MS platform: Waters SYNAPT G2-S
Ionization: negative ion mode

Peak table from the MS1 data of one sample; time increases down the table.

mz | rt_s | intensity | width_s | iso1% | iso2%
345.156 | 440 | 1.1e4 | 5 | - | -
401.201 | 440 | 9.5e3 | 9 | - | -
214.033 | 440 | 8.9e3 | 4 | - | -
515.121 | 440 | 6.9e3 | 5 | - | -
303.098 | 440 | 6.8e3 | 5 | - | -
615.105 | 440 | 6.5e3 | 10 | - | -
341.000 | 440 | 5.5e3 | 4 | - | -
531.119 | 440 | 4.5e3 | 7 | - | -
449.117 | 440 | 4.0e3 | 5 | - | -
377.091 | 440 | 3.8e3 | 7 | - | -
318.102 | 440 | 3.5e3 | 17 | - | -
517.137 | 441 | 2.9e4 | 5 | 28 | -
319.140 | 441 | 2.3e4 | 6 | 18 | -
551.178 | 441 | 2.2e4 | 7 | - | -
217.108 | 441 | 1.9e4 | 6 | - | -
441.177 | 441 | 1.7e4 | 57 | - | -
264.088 | 441 | 1.4e4 | 5 | - | -
389.125 | 441 | 1.3e4 | 5 | - | -
501.127 | 441 | 1.2e4 | 5 | - | -
352.144 | 441 | 1.1e4 | 5 | - | -
361.114 | 441 | 1.1e4 | 6 | - | -
251.070 | 441 | 1.1e4 | 5 | - | -
157.086 | 441 | 9.7e3 | 6 | - | -
351.069 | 441 | 9.4e3 | 8 | - | -
397.062 | 441 | 9.2e3 | 6 | - | -
209.048 | 441 | 8.6e3 | 4 | - | -
307.140 | 441 | 7.7e3 | 4 | - | -
386.078 | 441 | 7.5e3 | 4 | - | -
543.083 | 441 | 6.8e3 | 13 | - | -
354.159 | 441 | 6.7e3 | 4 | - | -
395.045 | 441 | 5.9e3 | 5 | - | -
565.140 | 441 | 5.8e3 | 8 | - | -
688.253 | 441 | 5.1e3 | 13 | - | -
369.083 | 441 | 5.1e3 | 14 | - | -
362.154 | 441 | 4.8e3 | 12 | - | -
367.105 | 441 | 4.6e3 | 22 | - | -
707.187 | 441 | 4.4e3 | 4 | - | -
362.127 | 441 | 4.4e3 | 12 | - | -
329.071 | 441 | 4.3e3 | 8 | - | -
469.044 | 441 | 4.0e3 | 6 | - | -
